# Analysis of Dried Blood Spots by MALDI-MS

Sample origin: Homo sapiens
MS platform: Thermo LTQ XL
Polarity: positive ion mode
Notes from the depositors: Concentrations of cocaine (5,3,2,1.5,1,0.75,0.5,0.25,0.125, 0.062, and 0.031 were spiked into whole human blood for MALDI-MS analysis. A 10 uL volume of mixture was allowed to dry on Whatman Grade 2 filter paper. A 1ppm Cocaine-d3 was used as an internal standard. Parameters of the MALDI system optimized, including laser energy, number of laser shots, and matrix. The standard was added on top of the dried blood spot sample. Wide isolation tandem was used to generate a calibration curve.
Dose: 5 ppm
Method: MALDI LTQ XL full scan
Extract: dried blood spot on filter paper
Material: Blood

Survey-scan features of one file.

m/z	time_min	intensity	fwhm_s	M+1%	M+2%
267.3	0.17	1.3e5	3	-	-
253.1	0.17	1.3e5	1	-	-
338.9	0.17	1.3e5	3	-	-
292.0	0.17	1.3e5	2	-	-
320.1	0.17	1.3e5	1	-	-
332.9	0.17	1.3e5	1	-	-
214.2	0.17	1.3e5	1	-	-
341.7	0.17	1.3e5	2	-	-
303.1	0.17	1.2e5	1	-	-
268.0	0.17	1.2e5	1	-	-
292.3	0.17	1.2e5	2	-	-
310.6	0.17	1.2e5	3	-	-
255.4	0.17	1.2e5	2	-	-
272.1	0.17	1.2e5	2	-	-
288.2	0.17	1.2e5	2	-	-
281.1	0.17	1.2e5	1	-	-
222.0	0.17	1.2e5	1	-	-
403.4	0.17	1.2e5	3	-	-
309.9	0.17	1.2e5	2	-	-
251.2	0.17	1.2e5	1	-	-
283.0	0.17	1.2e5	2	-	-
307.8	0.17	1.2e5	3	-	-
270.0	0.17	1.2e5	2	-	-
364.4	0.17	1.2e5	1	-	-
372.4	0.17	1.2e5	2	-	-
267.0	0.17	1.2e5	1	-	-
340.7	0.17	1.2e5	3	-	-
215.2	0.17	1.2e5	3	-	-
255.9	0.17	1.2e5	1	-	-
300.9	0.17	1.2e5	2	-	-
306.1	0.17	1.2e5	1	-	-
409.2	0.17	1.2e5	1	-	-
190.2	0.17	1.2e5	1	-	-
177.9	0.17	1.2e5	1	-	-
215.0	0.17	1.2e5	2	-	-
386.4	0.17	1.2e5	3	-	-
247.9	0.17	1.2e5	2	-	-
240.9	0.17	1.2e5	2	-	-
296.2	0.17	1.1e5	3	-	-
255.0	0.17	1.1e5	1	-	-
324.0	0.17	1.1e5	1	-	-
308.1	0.17	1.1e5	2	-	-
247.1	0.17	1.1e5	1	-	-
425.2	0.17	1.1e5	2	-	-
317.2	0.17	1.1e5	3	-	-
246.9	0.17	1.1e5	3	-	-
318.2	0.17	1.1e5	2	-	-
220.9	0.17	1.1e5	1	-	-
297.0	0.17	1.1e5	1	-	-
321.8	0.17	1.1e5	2	-	-
293.9	0.17	1.1e5	2	-	-
220.1	0.17	1.1e5	1	-	-
322.2	0.17	1.1e5	2	-	-
305.0	0.17	1.1e5	1	-	-
295.8	0.17	1.1e5	1	-	-
391.4	0.17	1.1e5	1	-	-
300.5	0.17	1.1e5	3	-	-
241.9	0.17	1.1e5	2	-	-
307.3	0.17	1.1e5	1	-	-
297.9	0.17	1.1e5	2	-	-
262.0	0.17	1.1e5	1	-	-
269.0	0.17	1.1e5	1	-	-
229.0	0.17	1.1e5	2	-	-
423.3	0.17	1.1e5	2	-	-
300.2	0.17	1.1e5	1	-	-
398.3	0.17	1.1e5	1	-	-
344.7	0.17	1.1e5	2	-	-
390.4	0.17	1.0e5	1	-	-
466.9	0.17	1.0e5	1	-	-
435.3	0.17	1.0e5	1	-	-
179.3	0.17	1.0e5	1	-	-
271.0	0.17	1.0e5	1	-	-
298.5	0.17	1.0e5	2	-	-
298.9	0.17	1.0e5	2	-	-
294.8	0.17	1.0e5	1	-	-
329.0	0.17	1.0e5	2	-	-
287.3	0.17	1.0e5	1	-	-
239.0	0.17	1.0e5	1	-	-
308.8	0.17	9.9e4	3	-	-
283.9	0.17	9.9e4	2	-	-
407.3	0.17	9.9e4	1	-	-
320.9	0.17	9.9e4	1	-	-
238.1	0.17	9.8e4	1	-	-
284.2	0.17	9.8e4	1	-	-
295.6	0.17	9.8e4	4	-	-
433.2	0.17	9.7e4	1	-	-
371.5	0.17	9.6e4	2	-	-
323.0	0.17	9.6e4	2	-	-
422.3	0.17	9.6e4	2	-	-
309.1	0.17	9.5e4	1	-	-
336.9	0.17	9.4e4	1	-	-
213.3	0.17	9.4e4	2	-	-
245.0	0.17	9.3e4	1	-	-
400.4	0.17	9.3e4	3	-	-
427.2	0.17	9.3e4	1	-	-
437.2	0.17	9.2e4	1	-	-
186.1	0.17	9.2e4	2	-	-
397.4	0.17	9.2e4	2	-	-
249.9	0.17	9.1e4	2	-	-
405.3	0.17	9.1e4	1	-	-
368.5	0.17	8.8e4	3	-	-
415.3	0.17	8.8e4	1	-	-
250.6	0.17	8.8e4	3	-	-
378.4	0.17	8.7e4	1	-	-
412.4	0.17	8.7e4	4	-	-
393.4	0.17	8.6e4	2	-	-
231.0	0.17	8.6e4	1	-	-
412.2	0.17	8.5e4	1	-	-
185.7	0.17	8.5e4	3	-	-
248.9	0.17	8.5e4	2	-	-
258.3	0.17	8.5e4	1	-	-
431.3	0.17	8.4e4	2	-	-
286.8	0.17	8.4e4	2	-	-
410.3	0.17	8.4e4	2	-	-
244.1	0.17	8.4e4	1	-	-
243.7	0.17	8.3e4	2	-	-
449.2	0.17	8.2e4	1	-	-
173.9	0.17	8.1e4	1	-	-
370.5	0.17	8.1e4	1	-	-
395.4	0.17	8.0e4	1	-	-
414.3	0.17	8.0e4	1	-	-
439.2	0.17	7.9e4	1	-	-
185.2	0.17	7.8e4	1	-	-
360.6	0.17	7.8e4	2	-	-
191.1	0.17	7.7e4	1	-	-
285.9	0.17	7.7e4	1	-	-
173.6	0.17	7.7e4	1	-	-
284.9	0.17	7.6e4	1	-	-
257.2	0.17	7.6e4	1	-	-
424.3	0.17	7.5e4	2	-	-
285.4	0.17	7.5e4	4	-	-
402.3	0.17	7.5e4	1	-	-
203.3	0.17	7.5e4	2	-	-
451.3	0.17	7.4e4	1	-	-
438.2	0.17	7.4e4	1	-	-
237.2	0.17	7.3e4	1	-	-
260.0	0.17	7.2e4	1	-	-
417.3	0.17	7.2e4	2	-	-
260.9	0.17	7.2e4	2	-	-
176.1	0.17	7.2e4	1	-	-
175.0	0.17	7.1e4	1	-	-
180.1	0.17	7.1e4	1	-	-
459.2	0.17	7.0e4	1	-	-
335.0	0.17	7.0e4	1	-	-
202.9	0.17	7.0e4	2	-	-
447.3	0.17	7.0e4	1	-	-
429.2	0.17	6.9e4	1	-	-
323.3	0.17	6.8e4	2	-	-
259.6	0.17	6.8e4	3	-	-
457.2	0.17	6.7e4	1	-	-
461.3	0.17	6.7e4	1	-	-
420.2	0.17	6.7e4	1	-	-
204.9	0.17	6.6e4	3	-	-
448.2	0.17	6.5e4	3	-	-
436.2	0.17	6.5e4	1	-	-
192.2	0.17	6.5e4	1	-	-
404.3	0.17	6.4e4	1	-	-
202.1	0.17	6.4e4	1	-	-
172.9	0.17	6.4e4	1	-	-
259.2	0.17	6.2e4	2	-	-
232.3	0.17	6.2e4	1	-	-
446.2	0.17	6.2e4	2	-	-
205.2	0.17	6.2e4	2	-	-
259.0	0.17	6.2e4	2	-	-
232.8	0.17	6.1e4	2	-	-
408.2	0.17	6.0e4	1	-	-
162.0	0.17	5.9e4	2	-	-
233.1	0.17	5.9e4	1	-	-
445.3	0.17	5.9e4	1	-	-
183.3	0.17	5.9e4	3	-	-
313.3	0.20	3.3e6	2	-	-
223.8	0.20	1.3e6	2	25	5
188.0	0.20	2.2e5	2	-	-
315.1	0.20	2.0e5	2	25	24
178.1	0.20	1.9e5	2	-	-
187.4	0.20	1.9e5	2	-	-
138.1	0.20	1.3e5	2	-	-
274.4	0.20	1.1e5	2	-	-
174.1	0.20	9.4e4	2	-	-
188.9	0.20	9.2e4	2	-	-
190.0	0.20	7.1e4	2	-	-
253.9	0.20	6.7e4	2	-	-
337.1	0.20	6.6e4	2	-	-
319.2	0.20	6.1e4	2	-	-
327.1	0.20	5.9e4	2	-	-
179.3	0.20	5.9e4	2	-	-
184.2	0.30	1.2e5	14	-	-
177.1	0.38	1.5e5	4	-	-
273.2	0.38	1.4e5	2	17	-
304.3	0.38	9.6e4	2	-	-
137.2	0.38	6.9e4	2	-	-
313.2	0.38	3.3e6	1	21	4
273.4	0.38	3.1e6	3	-	-
178.0	0.38	2.8e5	1	-	-
224.2	0.38	2.6e5	1	15	4
466.7	0.38	8.6e4	1	32	-
275.3	0.38	6.2e4	1	-	-
110.2	0.39	1.6e5	3	-	-
187.1	0.41	1.5e5	2	-	-
110.5	0.41	9.2e4	3	-	-
274.8	0.42	7.2e5	2	-	-
275.2	0.42	6.7e5	2	-	-
276.1	0.42	5.4e5	2	-	-
224.1	0.42	5.0e5	2	6	-
224.9	0.42	4.8e5	2	-	-
222.2	0.42	2.0e5	2	-	-
329.7	0.42	2.0e5	2	-	-
277.4	0.42	1.9e5	2	-	-
246.2	0.42	1.8e5	2	-	-
216.3	0.42	1.8e5	1	-	-
216.9	0.42	1.8e5	2	-	-
221.7	0.42	1.7e5	2	-	-
218.3	0.42	1.6e5	3	-	-
305.0	0.42	1.6e5	2	-	-
466.9	0.42	1.6e5	3	29	-
361.3	0.42	1.5e5	2	-	-
279.1	0.42	1.5e5	2	-	-
221.3	0.42	1.5e5	3	-	-
219.9	0.42	1.5e5	2	-	-
306.3	0.42	1.4e5	2	-	-
219.2	0.42	1.4e5	3	-	-
220.3	0.42	1.4e5	2	-	-
214.9	0.42	1.4e5	3	-	-
375.3	0.42	1.3e5	2	-	-
219.6	0.42	1.3e5	2	-	-
281.3	0.42	1.3e5	2	-	-
306.9	0.42	1.3e5	2	-	-
253.7	0.42	1.3e5	2	-	-
333.6	0.42	1.3e5	4	-	-
282.9	0.42	1.2e5	2	-	-
409.2	0.42	1.2e5	2	-	-
178.2	0.42	1.2e5	3	-	-
269.3	0.42	1.2e5	2	-	-
272.0	0.42	1.1e5	2	-	-
330.6	0.42	1.1e5	2	-	-
367.3	0.42	1.1e5	2	-	-
385.3	0.42	1.1e5	2	-	-
288.2	0.42	1.0e5	3	-	-
247.8	0.42	1.0e5	4	-	-
381.2	0.42	1.0e5	2	-	-
310.0	0.42	9.8e4	2	-	-
230.0	0.42	9.7e4	2	-	-
248.2	0.42	9.3e4	3	-	-
212.5	0.42	9.2e4	2	-	-
318.9	0.42	8.9e4	2	-	-
242.8	0.42	8.8e4	3	-	-
403.3	0.42	8.7e4	2	-	-
354.4	0.42	8.7e4	2	-	-
391.3	0.42	8.6e4	2	-	-
388.3	0.42	8.5e4	2	-	-
383.3	0.42	8.4e4	2	-	-
320.9	0.42	8.0e4	2	-	-
405.2	0.42	8.0e4	2	-	-
231.0	0.42	7.9e4	3	-	-
231.4	0.42	7.8e4	2	-	-
175.6	0.42	7.7e4	2	-	-
358.5	0.42	7.7e4	2	14	-
413.2	0.42	7.5e4	2	-	-
180.5	0.42	7.2e4	2	-	-
211.5	0.42	7.1e4	2	-	-
249.9	0.42	7.1e4	3	-	-
172.2	0.42	6.7e4	2	-	-
237.3	0.42	6.5e4	1	-	-
203.1	0.42	6.4e4	2	-	-
138.2	0.42	6.4e4	3	-	-
410.2	0.42	6.3e4	2	-	-
415.2	0.42	6.3e4	2	-	-
184.9	0.42	6.2e4	2	-	-
171.5	0.42	6.1e4	2	-	-
397.3	0.42	6.0e4	2	5	-
400.1	0.42	6.0e4	2	-	-
380.3	0.42	5.9e4	2	-	-
139.0	0.42	5.9e4	2	-	-
223.3	0.42	1.7e6	2	-	-
137.3	0.42	1.6e5	2	-	-
195.4	0.42	1.6e5	2	-	-
304.2	0.42	1.5e5	2	-	-
245.2	0.42	1.5e5	2	-	-
294.1	0.42	1.2e5	3	-	-
283.9	0.42	1.0e5	3	-	-
310.4	0.42	8.9e4	2	-	-
250.2	0.42	8.4e4	3	-	-
259.0	0.42	6.3e4	3	-	-
313.2	0.43	3.3e6	2	-	-
176.0	0.43	7.0e4	2	-	-
202.1	0.43	6.7e4	3	-	-
466.7	0.43	6.1e4	3	30	-
314.1	0.44	3.3e6	1	20	9
337.6	0.44	3.0e5	2	-	-
363.4	0.44	2.4e5	2	-	-
351.5	0.44	2.3e5	2	-	-
339.6	0.44	2.2e5	2	-	-
326.0	0.44	2.1e5	1	-	-
353.5	0.44	2.1e5	2	-	-
325.6	0.44	2.0e5	1	-	-
187.7	0.44	2.0e5	1	-	-
188.2	0.44	2.0e5	3	-	-
365.4	0.44	1.9e5	2	-	-
278.0	0.44	1.8e5	2	-	-
264.2	0.44	1.8e5	3	-	-
264.4	0.44	1.8e5	1	-	-
387.3	0.44	1.8e5	2	-	-
350.5	0.44	1.8e5	4	-	-
265.9	0.44	1.8e5	2	-	-
290.2	0.44	1.7e5	2	-	-
266.1	0.44	1.7e5	2	-	-
277.1	0.44	1.7e5	2	-	-
326.8	0.44	1.7e5	1	-	-
331.7	0.44	1.7e5	3	-	-
341.6	0.44	1.7e5	2	-	-
280.4	0.44	1.7e5	2	-	-
282.0	0.44	1.7e5	2	-	-
291.4	0.44	1.7e5	1	-	-
264.9	0.44	1.7e5	2	-	-
302.2	0.44	1.6e5	2	-	-
291.0	0.44	1.6e5	2	-	-
280.0	0.44	1.6e5	3	-	-
240.0	0.44	1.6e5	2	-	-
303.1	0.44	1.6e5	1	-	-
227.4	0.44	1.6e5	2	-	-
304.4	0.44	1.6e5	2	-	-
303.9	0.44	1.6e5	2	-	-
349.5	0.44	1.5e5	2	-	-
252.9	0.44	1.5e5	3	-	-
253.9	0.44	1.5e5	2	-	-
335.6	0.44	1.5e5	2	-	-
254.3	0.44	1.5e5	4	-	-
289.3	0.44	1.5e5	2	-	-
281.6	0.44	1.5e5	2	-	-
240.9	0.44	1.5e5	2	-	-
319.9	0.44	1.5e5	1	-	-
318.2	0.44	1.5e5	1	-	-
306.1	0.44	1.5e5	2	-	-
228.1	0.44	1.5e5	2	-	-
268.1	0.44	1.5e5	2	-	-
288.9	0.44	1.5e5	3	-	-
189.3	0.44	1.4e5	3	-	-
389.3	0.44	1.4e5	1	-	-
385.3	0.44	1.4e5	2	-	-
300.8	0.44	1.4e5	2	-	-
324.7	0.44	1.4e5	3	-	-
280.8	0.44	1.4e5	2	-	-
357.5	0.44	1.4e5	2	26	7
401.3	0.44	1.4e5	2	-	-
340.6	0.44	1.4e5	2	-	-
317.1	0.44	1.4e5	1	-	-
267.9	0.44	1.4e5	2	-	-
379.4	0.44	1.4e5	2	-	-
247.3	0.44	1.4e5	2	-	-
292.0	0.44	1.4e5	2	-	-
316.6	0.44	1.4e5	2	-	-
241.3	0.44	1.4e5	1	-	-
288.4	0.44	1.4e5	1	-	-
267.0	0.44	1.4e5	3	-	-
270.1	0.44	1.3e5	2	-	-
399.3	0.44	1.3e5	2	-	-
364.5	0.44	1.3e5	2	-	-
287.8	0.44	1.3e5	3	-	-
307.9	0.44	1.3e5	2	-	-
311.9	0.44	1.3e5	2	-	-
362.5	0.44	1.3e5	2	-	-
268.9	0.44	1.3e5	2	-	-
288.6	0.44	1.3e5	2	-	-
263.1	0.44	1.3e5	2	-	-
292.9	0.44	1.3e5	2	-	-
241.7	0.44	1.3e5	2	-	-
321.9	0.44	1.2e5	2	-	-
242.1	0.44	1.2e5	3	-	-
186.3	0.44	1.2e5	2	-	-
373.4	0.44	1.2e5	1	-	-
256.8	0.44	1.2e5	2	-	-
376.4	0.44	1.2e5	2	-	-
369.4	0.44	1.2e5	1	-	-
256.1	0.44	1.2e5	2	-	-
214.0	0.44	1.2e5	3	-	-
411.3	0.44	1.2e5	3	-	-
295.2	0.44	1.2e5	1	-	-
242.6	0.44	1.2e5	2	-	-
347.5	0.44	1.2e5	3	-	-
283.4	0.44	1.2e5	2	-	-
308.2	0.44	1.2e5	2	-	-
229.0	0.44	1.1e5	3	-	-
307.5	0.44	1.1e5	2	-	-
270.6	0.44	1.1e5	3	-	-
271.1	0.44	1.1e5	2	-	-
381.4	0.44	1.1e5	2	-	-
342.6	0.44	1.1e5	2	-	-
179.3	0.44	1.1e5	2	-	-
296.2	0.44	1.1e5	2	-	-
413.3	0.44	1.1e5	4	-	-
250.9	0.44	1.1e5	2	-	-
309.5	0.44	1.1e5	2	-	-
371.5	0.44	1.1e5	1	-	-
298.4	0.44	1.1e5	2	-	-
308.9	0.44	1.1e5	2	-	-
354.6	0.44	1.1e5	2	-	-
238.5	0.44	1.1e5	2	-	-
297.1	0.44	1.0e5	3	-	-
238.1	0.44	1.0e5	2	-	-
298.0	0.44	1.0e5	2	-	-
